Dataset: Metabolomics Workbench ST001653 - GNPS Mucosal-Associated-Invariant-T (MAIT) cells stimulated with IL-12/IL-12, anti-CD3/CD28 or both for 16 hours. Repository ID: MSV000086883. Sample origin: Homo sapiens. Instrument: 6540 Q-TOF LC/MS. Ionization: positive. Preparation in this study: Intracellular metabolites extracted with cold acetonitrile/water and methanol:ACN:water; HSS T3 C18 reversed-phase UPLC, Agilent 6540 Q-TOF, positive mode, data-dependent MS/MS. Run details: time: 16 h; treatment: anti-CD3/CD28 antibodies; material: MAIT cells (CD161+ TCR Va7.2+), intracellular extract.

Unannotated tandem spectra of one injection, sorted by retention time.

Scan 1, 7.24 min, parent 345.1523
71.9164=0.092; 97.0298=0.691; 136.0607=0.472; 165.0226=0.804; 178.8682=0.150; 212.9583=0.955; 213.0032=0.080; 213.0377=0.043; 218.9272=1.000; 227.2735=0.091; 267.8451=0.103; 276.8764=0.279; 299.2964=0.083; 300.0329=0.383

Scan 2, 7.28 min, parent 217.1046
102.9447=0.619; 102.9721=0.098; 111.0419=0.558; 111.0651=0.073; 114.9817=0.224; 122.9460=0.325; 135.1578=0.044; 136.8725=0.544; 136.9322=0.523; 138.0924=0.374; 145.9440=0.400; 147.9268=0.154; 198.9318=0.336; 200.9176=0.433; 201.0519=1.000

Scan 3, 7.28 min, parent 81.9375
71.4876=0.750; 71.5121=0.060; 71.5334=0.035; 77.3834=0.164; 81.9360=1.000

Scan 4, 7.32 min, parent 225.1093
80.0495=0.285; 93.8797=0.208; 97.9453=0.365; 98.9707=0.567; 113.9610=0.379; 121.9882=0.426; 130.9476=1.000; 130.9689=0.236; 142.9613=0.469; 143.9152=0.692; 150.9810=0.456; 153.9085=0.305; 153.9779=0.436; 163.1234=0.585; 166.9180=0.339; 166.9575=0.455; 188.8603=0.320; 209.1614=0.226

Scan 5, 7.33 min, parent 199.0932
72.9347=0.405; 85.0293=0.411; 85.0641=0.359; 85.8837=0.177; 86.0653=0.335; 100.9428=0.330; 102.0920=1.000; 112.9883=0.256; 115.9801=0.334; 120.9546=0.230; 155.9827=0.272; 166.9554=0.466

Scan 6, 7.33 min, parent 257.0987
95.9980=0.143; 145.8443=0.092; 168.9257=0.586; 177.0645=0.929; 177.0998=0.085; 177.1322=0.074; 198.9277=1.000; 198.9858=0.034; 200.9249=0.484; 216.9382=0.436; 229.7505=0.074

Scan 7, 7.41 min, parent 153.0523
67.9337=0.788; 67.9756=0.040; 70.9778=0.584; 70.9932=0.125; 78.9654=0.635; 78.9891=0.076; 99.0434=0.871; 104.9568=0.491; 104.9937=0.033; 105.1333=0.121; 116.0249=0.213; 122.9669=0.835; 123.0098=0.058; 137.0466=1.000; 137.0977=0.094

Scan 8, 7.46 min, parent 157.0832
72.9863=1.000; 74.9307=0.180; 93.0313=0.289; 115.0508=0.149; 117.0560=0.188; 117.9350=0.324; 132.0793=0.239; 132.8925=0.122; 142.0644=0.232

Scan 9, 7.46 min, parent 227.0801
96.0797=0.654; 121.0826=0.608; 123.0801=1.000; 123.1450=0.059; 146.9227=0.255; 188.8872=0.570; 188.9497=0.046; 198.0191=0.397; 198.0424=0.105; 198.0865=0.040; 210.1462=0.374; 217.9008=0.209

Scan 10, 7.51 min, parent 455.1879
84.9597=0.816; 85.0052=0.039; 130.0616=1.000; 130.1113=0.050; 183.1538=0.070; 197.8320=0.093; 256.9763=0.426; 256.9964=0.217; 343.8479=0.545; 347.1748=0.312; 348.9358=0.313; 386.7785=0.253; 386.8349=0.039; 429.8235=0.093; 432.4176=0.316; 453.5034=0.116

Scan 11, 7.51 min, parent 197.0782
84.9583=0.595; 97.0956=0.091; 99.9454=0.354; 111.0359=0.354; 111.0637=0.034; 138.9598=1.000; 139.0199=0.043; 180.9494=0.163

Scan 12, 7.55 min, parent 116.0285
60.9507=0.474; 60.9852=0.393; 61.0784=0.061; 70.0627=0.211; 72.0797=0.423; 72.9862=0.506; 73.0241=0.042; 75.0030=1.000; 75.0512=0.033

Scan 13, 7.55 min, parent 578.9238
130.0622=1.000; 130.0930=0.152; 153.8573=0.111; 164.0553=0.178; 176.0844=0.416; 190.0432=0.432; 232.0775=0.338; 242.8632=0.202; 273.8057=0.105; 332.3286=0.234; 382.4476=0.139; 433.1805=0.110; 449.4233=0.122; 476.6720=0.250; 535.7619=0.541; 543.9008=0.224; 560.9102=0.918; 562.9952=0.723

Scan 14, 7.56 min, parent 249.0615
140.9109=0.476; 166.9122=0.055; 198.9278=1.000; 198.9883=0.057; 201.1254=0.155; 204.0583=0.307; 208.0733=0.221; 208.9098=0.117; 214.9450=0.411

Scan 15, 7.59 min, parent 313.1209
86.0596=1.000; 104.0555=0.975; 104.0987=0.053; 111.0753=0.127; 112.8996=0.382; 136.0593=0.287; 136.0717=0.376; 177.0075=0.241; 179.9883=0.291; 200.8100=0.070; 220.9383=0.306; 221.0083=0.030; 222.9568=0.217; 223.0951=0.077; 235.9299=0.124; 256.8523=0.214

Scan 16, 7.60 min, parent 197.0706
83.9506=0.504; 90.9467=0.113; 96.9465=0.457; 108.9744=0.238; 113.9642=0.203; 114.0837=0.144; 138.9625=0.471; 150.9620=0.641; 155.0820=1.000; 155.1056=0.157; 155.1440=0.060; 156.0793=0.103; 156.1858=0.042; 157.1270=0.129; 165.9743=0.152; 183.9508=0.163

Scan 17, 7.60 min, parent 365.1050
98.9515=0.211; 102.0882=1.000; 102.1373=0.068; 136.0623=0.884; 136.0959=0.080; 148.0629=0.430; 178.0717=0.690; 178.1291=0.039; 184.1696=0.444; 256.8582=0.257; 259.0132=0.195; 261.9758=0.401; 262.0464=0.034; 262.8610=0.773; 323.0081=0.128; 347.9986=0.200; 353.0199=0.141; 365.1094=0.059

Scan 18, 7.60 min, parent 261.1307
65.0130=0.122; 84.9586=0.765; 84.9870=0.056; 95.9719=0.435; 106.8975=0.086; 134.8908=1.000; 134.9330=0.072; 134.9562=0.064; 135.0839=0.125; 136.0594=0.757; 136.0914=0.069; 136.1065=0.048; 155.0719=0.393; 161.0296=0.068; 173.8694=0.266; 202.8605=0.302; 202.8894=0.074; 204.9340=0.563

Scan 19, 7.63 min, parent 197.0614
72.9360=0.522; 72.9617=0.060; 80.9460=0.120; 113.9629=0.173; 116.9258=0.137; 122.1367=0.138; 138.8859=0.269; 138.9627=0.289; 156.9314=0.161; 179.1130=1.000; 179.1521=0.096; 179.1708=0.067

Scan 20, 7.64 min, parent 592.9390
97.0304=0.896; 101.0840=0.196; 136.0578=0.188; 152.1902=0.121; 335.0427=0.178; 425.8564=0.549; 433.1117=0.203; 464.8179=0.091; 476.8376=0.349; 501.9020=0.055; 511.3469=0.675; 528.2675=0.421; 528.8844=0.434; 531.9009=0.170; 560.9075=1.000; 561.9106=0.582; 562.3081=0.103; 575.6440=0.467

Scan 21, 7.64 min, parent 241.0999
70.0650=1.000; 78.1041=0.057; 86.9926=0.120; 92.0601=0.037; 98.9724=0.098; 135.9929=0.041; 156.9921=0.476; 159.1126=0.368; 160.9146=0.345; 161.9156=0.075; 162.1730=0.067; 174.0117=0.428; 174.8574=0.435; 174.9028=0.052; 175.0312=0.083; 224.1378=0.321

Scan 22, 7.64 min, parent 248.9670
84.0031=0.145; 120.0447=0.754; 120.0845=0.046; 149.9077=0.600; 190.9425=0.430; 199.2192=0.246; 230.9544=0.109; 230.9704=0.075; 233.0038=1.000

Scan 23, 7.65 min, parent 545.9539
80.9453=0.553; 116.0680=0.203; 242.2560=0.422; 263.9644=0.550; 328.0234=0.286; 394.9052=1.000; 427.4929=0.098; 432.7282=0.506; 442.2899=0.055; 464.0562=0.117; 469.0786=0.164; 511.6806=0.875

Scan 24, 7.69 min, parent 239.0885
74.9303=0.714; 81.0705=0.975; 82.9434=0.389; 84.9594=0.301; 105.0327=0.630; 110.9892=0.177; 131.0570=0.779; 131.0778=0.144; 141.9602=0.844; 141.9899=0.071; 174.8767=0.422; 176.1025=1.000; 176.1612=0.080; 223.0982=0.341; 223.1384=0.035

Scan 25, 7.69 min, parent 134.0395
60.9858=0.773; 62.9874=0.542; 74.9297=0.318; 75.0031=0.587; 75.0266=0.056; 75.0422=0.034; 92.9008=1.000; 92.9825=0.060; 93.8992=0.228; 93.9167=0.030; 102.0114=0.360; 118.9194=0.553

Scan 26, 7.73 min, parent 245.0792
66.9627=0.232; 87.0398=1.000; 87.0802=0.107; 114.8437=0.045; 119.9861=0.779; 120.0426=0.063; 143.0688=0.510; 169.1264=0.107; 172.8595=0.808; 173.8588=0.155; 211.0524=0.087; 212.9776=0.225

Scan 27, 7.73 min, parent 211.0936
71.0856=0.135; 72.9349=0.182; 84.9570=0.530; 97.0281=0.354; 116.0024=0.073; 136.0599=0.533; 137.9616=0.301; 140.9143=1.000; 140.9582=0.055; 141.9539=0.448; 145.8639=0.241; 154.9587=0.183; 172.8612=0.427; 183.0306=0.585; 183.0568=0.119

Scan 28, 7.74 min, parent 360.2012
70.0633=0.266; 85.0682=0.112; 99.0442=0.298; 148.0572=0.327; 174.8752=0.054; 180.0989=0.173; 200.1623=0.150; 220.0833=0.080; 227.0256=0.199; 241.8006=0.106; 246.7559=0.165; 251.0622=0.380; 260.1125=1.000; 262.1248=0.088; 283.9915=0.127; 303.7799=0.088; 325.7893=0.077; 360.1995=0.177

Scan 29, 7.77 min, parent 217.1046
84.9594=1.000; 101.0576=0.156; 112.9687=0.279; 130.9847=0.186; 130.9979=0.054; 136.0497=0.058; 136.9286=0.733; 136.9765=0.053; 142.9033=0.538; 198.9269=0.484

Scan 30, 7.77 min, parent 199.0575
84.0779=0.217; 84.9581=0.915; 85.0090=0.038; 89.0148=1.000; 93.9645=0.228; 93.9841=0.034; 102.0903=0.602; 124.1195=0.059; 127.9763=0.491; 128.0255=0.039; 128.1072=0.669; 135.0894=0.266

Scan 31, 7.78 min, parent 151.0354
68.0150=0.175; 68.9825=1.000; 69.0195=0.062; 70.0662=0.078; 102.9940=0.101

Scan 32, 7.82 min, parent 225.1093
72.9357=0.523; 72.9610=0.038; 84.0454=0.219; 85.0645=0.377; 85.0951=0.037; 86.0955=0.101; 97.9284=0.496; 113.9648=0.265; 145.0145=0.313; 145.1103=0.042; 151.0750=1.000; 151.1275=0.067; 188.9019=0.092; 208.8854=0.253

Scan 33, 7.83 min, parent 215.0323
83.0491=1.000; 83.0787=0.112; 93.9741=0.888; 96.9603=0.202; 100.0042=0.750; 100.0407=0.044; 100.0558=0.043; 107.0865=0.365; 127.8627=0.469; 138.9663=0.531; 140.9121=0.307; 156.9529=0.333; 156.9790=0.342; 178.9756=0.168; 196.0293=0.112

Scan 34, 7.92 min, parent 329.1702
79.9811=0.421; 97.9657=0.247; 128.9866=0.071; 129.0000=0.048; 136.0585=0.478; 213.0848=0.775; 214.0867=1.000; 214.1516=0.057; 218.1898=0.243; 234.8392=0.109; 256.2178=0.053; 267.0997=0.110; 269.8306=0.890; 269.9217=0.062; 271.8170=0.197; 274.9637=0.983; 278.7627=0.345; 295.8968=0.355

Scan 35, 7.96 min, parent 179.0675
78.1072=0.038; 82.0578=0.140; 95.9725=0.751; 98.9361=0.655; 99.9342=0.716; 99.9619=0.061; 120.9528=1.000; 121.0023=0.030; 134.8923=0.284; 136.9682=0.080; 137.9192=0.823; 137.9545=0.074

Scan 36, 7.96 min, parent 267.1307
86.9529=0.087; 97.9693=0.467; 136.0612=0.231; 137.8832=0.274; 151.8877=0.455; 151.9244=0.040; 151.9498=0.034; 152.0161=0.183; 188.0805=0.025; 193.0648=0.056; 208.1004=0.596; 208.1826=0.028; 224.1260=0.069; 249.1186=0.284; 250.0228=0.084; 267.1309=1.000

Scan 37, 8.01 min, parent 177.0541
60.9870=0.589; 100.9564=0.454; 118.9203=0.222; 120.9487=0.355; 122.0963=0.466; 122.1244=0.074; 136.9310=0.281; 138.9637=1.000; 139.0035=0.058; 149.0176=0.218; 149.0354=0.061; 162.1286=0.150

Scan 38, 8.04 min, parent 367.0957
152.1386=0.059; 181.0337=0.207; 191.0598=0.043; 197.1281=0.421; 225.9173=0.044; 250.8319=0.549; 270.9466=0.387; 270.9812=0.043; 280.1510=0.145; 290.9799=0.079; 309.9440=0.706; 309.9863=0.139; 310.7712=0.168; 310.9563=0.044; 311.3848=0.353; 321.1227=0.870; 351.7803=0.359; 367.0910=1.000

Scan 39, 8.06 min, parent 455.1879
147.9115=0.189; 177.2156=0.094; 256.1273=0.322; 295.7529=0.193; 306.8151=0.211; 326.1642=0.152; 330.9115=0.748; 356.7631=0.130; 378.9584=0.106; 398.7249=0.788; 398.7706=0.111; 399.4513=0.100; 406.9363=0.325; 406.9681=0.082; 410.8045=0.418; 416.8326=1.000; 417.7224=0.108; 448.8717=0.417

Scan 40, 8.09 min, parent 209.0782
80.0500=0.625; 80.9479=0.855; 112.9019=0.301; 122.9671=1.000; 123.0202=0.033; 135.9666=0.814; 146.9657=0.488; 146.9923=0.059; 149.9043=0.341; 152.9003=0.444; 152.9768=0.237; 166.0618=0.747; 166.1041=0.061; 168.0423=0.056; 179.8947=0.264; 191.2325=0.057; 198.1306=0.203; 202.9191=0.052

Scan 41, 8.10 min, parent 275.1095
74.9296=0.253; 74.9551=0.017; 80.9459=0.297; 82.9436=0.443; 84.9411=0.096; 84.9573=0.350; 86.0673=0.389; 108.9490=0.094; 132.0430=0.423; 132.0773=0.041; 136.0586=0.266; 136.9286=0.247; 198.1428=0.069; 259.1153=0.212; 259.1829=0.017; 260.8313=0.204; 275.1079=1.000

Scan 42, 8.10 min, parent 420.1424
67.9771=0.040; 70.0643=1.000; 84.0425=0.172; 162.0198=0.210; 179.0505=0.689; 180.0463=0.248; 192.9982=0.035; 215.0915=0.077; 295.9870=0.401; 308.0862=0.365; 340.9271=0.372; 370.8471=0.443; 379.4660=0.173

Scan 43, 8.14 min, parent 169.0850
70.0639=0.182; 71.9621=1.000; 72.0072=0.033; 86.9510=0.566; 86.9926=0.064; 87.9529=0.340; 96.9480=0.733; 110.9759=0.236; 122.9672=0.824; 124.0322=0.190; 126.9452=0.890; 130.8974=0.293; 130.9508=0.032; 131.1002=0.097; 131.1241=0.050; 133.9356=0.144; 153.0907=0.701

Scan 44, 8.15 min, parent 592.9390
90.9769=0.731; 136.0586=1.000; 367.8116=0.192; 378.0717=0.157; 492.9578=0.149; 504.7234=0.151; 518.9117=0.128; 528.1710=0.297; 528.8140=0.347; 533.0142=0.089; 542.8926=0.165; 545.9962=0.302; 556.5977=0.419; 561.1481=0.285; 561.9119=0.263; 562.3086=0.070; 562.7537=0.163; 562.9111=0.290

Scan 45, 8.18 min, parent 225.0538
80.9458=0.422; 84.0429=0.248; 96.9727=0.461; 121.0996=1.000; 121.1467=0.047; 123.0790=0.171; 133.8756=0.328; 141.0331=0.218; 156.9754=0.886; 157.0220=0.047

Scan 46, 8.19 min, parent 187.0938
67.0547=0.528; 67.0717=0.072; 90.9590=1.000; 100.9562=0.717; 102.9540=0.365; 102.9696=0.754; 103.9539=0.712; 104.9479=0.105; 108.9593=0.380; 130.9061=0.490; 176.2134=0.123

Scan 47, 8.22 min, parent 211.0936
84.9586=0.494; 90.9022=0.317; 101.9395=0.870; 103.9533=0.860; 105.0336=0.455; 122.9685=0.300; 127.0920=0.134; 140.9573=0.252; 143.1383=0.040; 148.9586=0.090; 152.0588=0.585; 152.1128=0.040; 152.9782=1.000; 153.0208=0.046; 211.0945=0.470

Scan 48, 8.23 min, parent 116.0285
60.9855=1.000; 61.0061=0.098; 72.9349=0.105; 75.0014=0.410; 100.1086=0.866

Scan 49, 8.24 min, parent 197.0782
72.9359=0.136; 96.9605=1.000; 97.0032=0.032; 102.9468=0.065; 115.9762=0.097; 128.0509=0.119; 128.1375=0.066; 138.9179=0.258; 138.9612=0.328; 158.9229=0.106; 162.8483=0.116; 175.1535=0.058

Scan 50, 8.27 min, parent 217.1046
66.8961=0.020; 111.0441=0.144; 115.0041=0.059; 124.0729=0.050; 136.9301=0.025; 155.0663=0.061; 198.9319=0.281; 202.1105=0.146; 202.1517=0.017; 217.1054=1.000

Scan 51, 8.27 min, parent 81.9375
65.9648=0.689; 81.9353=1.000

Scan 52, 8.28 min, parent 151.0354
66.0174=0.260; 66.9332=0.649; 68.9819=0.376; 69.9831=1.000; 70.0925=0.067; 70.9778=0.640; 70.9933=0.109; 104.9546=0.374; 109.9021=0.106; 111.0796=0.067

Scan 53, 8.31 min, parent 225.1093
84.9593=0.976; 84.9828=0.109; 88.0361=0.586; 90.9733=0.293; 91.9789=0.499; 91.9982=0.070; 98.9599=0.645; 99.0039=0.066; 112.0877=0.604; 138.9666=0.035; 139.0306=0.441; 139.9608=0.430; 140.8721=1.000; 145.9102=0.533; 167.1048=0.329; 181.9253=0.087

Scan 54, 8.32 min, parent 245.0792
84.9596=1.000; 84.9871=0.075; 85.0020=0.043; 88.0275=0.222; 113.1166=0.143; 130.8852=0.284; 158.9382=0.600; 166.1803=0.222; 174.0181=0.545; 174.0518=0.056; 183.8956=0.296; 209.9841=0.197; 231.0799=0.256

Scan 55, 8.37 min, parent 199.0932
62.0577=1.000; 90.9454=0.281; 98.9567=0.627; 102.0924=0.431; 112.1353=0.155; 128.9494=0.329; 136.9901=0.530; 140.1061=0.521; 143.9667=0.315; 160.9061=0.479; 160.9347=0.040

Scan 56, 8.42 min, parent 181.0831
70.9573=0.114; 94.9617=0.056; 97.9687=1.000; 98.9669=0.050; 99.0446=0.091; 100.9299=0.085; 101.9485=0.161; 108.9744=0.035; 121.9534=0.031; 122.9501=0.098; 136.0042=0.031; 137.0565=0.033

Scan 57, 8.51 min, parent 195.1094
89.0577=0.317; 89.0746=0.088; 118.9164=1.000; 122.9673=0.647; 122.9999=0.043; 124.9613=0.525; 134.9183=0.299; 134.9401=0.089; 136.0769=0.688; 136.9285=0.670; 138.9644=0.666; 140.1046=0.320; 149.0735=0.289; 156.9756=0.609; 166.0814=0.586; 171.9115=0.330; 178.1059=0.042; 191.7962=0.157

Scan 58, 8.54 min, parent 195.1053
84.9588=0.854; 84.9749=0.166; 84.9972=0.048; 92.8710=0.077; 94.9639=1.000; 94.9920=0.097; 95.0059=0.085; 111.0103=0.619; 111.0360=0.087; 124.9592=0.634; 124.9995=0.041; 138.9636=0.498; 191.8090=0.056

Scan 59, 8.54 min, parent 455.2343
71.0669=0.466; 110.0581=0.281; 188.0234=0.205; 228.0823=0.464; 244.1909=0.154; 270.0021=0.243; 299.8535=0.237; 300.0222=0.165; 338.7256=0.359; 339.7435=1.000; 341.1732=0.269; 353.9915=0.228; 368.1602=0.536; 369.1623=0.252; 369.9193=0.374; 407.9238=0.165; 445.6985=0.222; 455.2328=0.815

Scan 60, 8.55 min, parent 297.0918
99.0041=0.046; 100.0195=0.143; 125.0603=0.115; 125.0800=0.022; 136.0752=0.158; 164.8727=0.210; 175.0043=0.032; 177.0446=0.143; 182.9960=0.087; 211.0247=0.231; 222.0791=0.090; 223.9193=0.093; 223.9498=0.020; 236.9598=0.108; 238.8846=0.135; 253.0916=0.090; 280.8658=0.032; 297.0902=1.000

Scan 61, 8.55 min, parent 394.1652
82.9441=0.850; 82.9953=0.032; 97.0282=0.744; 97.0545=0.058; 97.0790=0.034; 127.0567=0.102; 212.9938=0.380; 225.7759=0.044; 248.0934=1.000; 248.1614=0.069; 277.1166=0.042; 292.9297=0.096; 292.9525=0.032; 298.7884=0.341; 310.9755=0.459; 314.8509=0.594; 378.8383=0.409

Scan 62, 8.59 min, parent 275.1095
98.9612=0.026; 100.9907=0.229; 101.0322=0.014; 132.0286=0.162; 132.0779=0.016; 170.1146=0.043; 171.0318=0.072; 177.9937=0.021; 184.7980=0.018; 194.1077=0.018; 200.8580=0.030; 201.0448=0.045; 214.9584=0.141; 215.0070=0.015; 217.1002=0.106; 218.8562=0.026; 258.8600=0.017; 275.1088=1.000

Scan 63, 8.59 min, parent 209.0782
68.0493=0.951; 68.0750=0.057; 68.0975=0.038; 85.0271=1.000; 92.9650=0.285; 122.9668=0.687; 131.0482=0.265; 132.9643=0.485; 136.9098=0.616; 147.8783=0.487; 152.9782=0.183; 174.8747=0.550; 182.9366=0.490; 209.0808=0.031

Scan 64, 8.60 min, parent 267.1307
83.0218=0.446; 86.0958=0.814; 136.9280=0.907; 191.0795=0.805; 191.1608=0.041; 199.0648=0.106; 204.9031=1.000; 204.9660=0.078; 205.1953=0.031; 207.1111=0.211; 217.1662=0.077; 221.0027=0.317; 222.9165=0.338; 222.9501=0.073; 250.9098=0.588; 251.3010=0.052; 267.1305=0.999

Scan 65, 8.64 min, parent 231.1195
72.0795=1.000; 84.9588=0.787; 84.9766=0.126; 85.1170=0.035; 85.9447=0.485; 86.0948=0.745; 112.8982=0.562; 121.0133=0.486; 156.8865=0.215; 172.9332=0.857; 192.9316=0.559; 192.9833=0.042; 197.0721=0.973; 231.1189=0.851

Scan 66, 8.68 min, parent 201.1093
67.0545=0.173; 84.9572=0.081; 85.0662=0.221; 88.0771=0.113; 101.9515=0.140; 102.0900=1.000; 104.9566=0.125; 105.0406=0.039; 113.9631=0.132; 120.9518=0.086; 122.9685=0.085; 159.0884=0.154; 162.8355=0.120; 169.0812=0.060; 185.0775=0.217

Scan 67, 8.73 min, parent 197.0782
84.0790=0.272; 95.0486=0.169; 96.9358=0.113; 96.9606=1.000; 112.8994=0.363; 136.0614=0.493; 136.1074=0.034; 139.0707=0.142; 140.9546=0.055; 153.0677=0.514; 153.1070=0.041; 157.9300=0.357; 157.9563=0.053; 181.0627=0.273; 181.9826=0.455

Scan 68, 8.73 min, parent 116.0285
60.9852=1.000; 72.0787=0.342; 72.9858=0.563; 73.0241=0.032; 74.9289=0.916

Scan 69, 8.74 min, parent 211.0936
80.9455=0.197; 96.9598=0.632; 96.9917=0.040; 101.9379=0.668; 122.9649=0.302; 138.9614=0.729; 150.9806=0.658; 152.9779=1.000; 155.0850=0.335; 155.1100=0.043

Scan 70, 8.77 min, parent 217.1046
72.9795=0.036; 83.0477=0.822; 83.0852=0.038; 84.9585=0.595; 96.9583=0.314; 96.9826=0.031; 96.9995=0.025; 111.0405=0.207; 111.8889=0.216; 115.0067=0.580; 115.0673=0.029; 130.0474=0.264; 134.1159=0.316; 146.9377=0.169; 147.0643=0.301; 155.0716=0.324; 155.0960=0.058; 217.1042=1.000

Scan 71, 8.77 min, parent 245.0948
100.0218=0.471; 102.9862=0.094; 103.0036=0.035; 112.8957=0.461; 128.9497=0.113; 145.0826=0.407; 154.9036=0.632; 156.9048=0.987; 156.9609=0.046; 157.8988=0.757; 160.9612=0.145; 166.9100=0.190; 188.9034=0.383; 204.8888=1.000; 204.9165=0.178; 204.9711=0.043; 226.9044=0.102; 245.0970=0.996

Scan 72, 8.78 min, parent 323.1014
80.9474=0.334; 100.9905=0.473; 101.0155=0.059; 101.9948=0.338; 138.0557=0.378; 138.0864=0.034; 145.0173=0.213; 146.0208=0.108; 152.0547=0.219; 173.0786=0.643; 189.0436=1.000; 231.0919=0.047; 243.9906=0.049; 276.9719=0.070; 277.0934=0.521; 277.7227=0.090; 281.2466=0.091; 296.3455=0.047

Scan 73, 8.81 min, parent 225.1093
93.9715=0.252; 94.0650=0.381; 100.1105=1.000; 121.0259=0.806; 121.0652=0.050; 123.0111=0.434; 184.7789=0.109; 210.1038=0.097

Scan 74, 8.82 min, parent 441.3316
84.9594=0.504; 102.0906=1.000; 149.8813=0.053; 152.0525=0.321; 186.0068=0.071; 192.8867=0.081; 231.9364=0.160; 236.1880=0.064; 237.2565=0.053; 268.9794=0.048; 311.2680=0.045; 314.8568=0.079; 358.8205=0.181; 363.7803=0.070; 364.6904=0.224; 384.9082=0.151; 400.4044=0.055; 441.3276=0.885
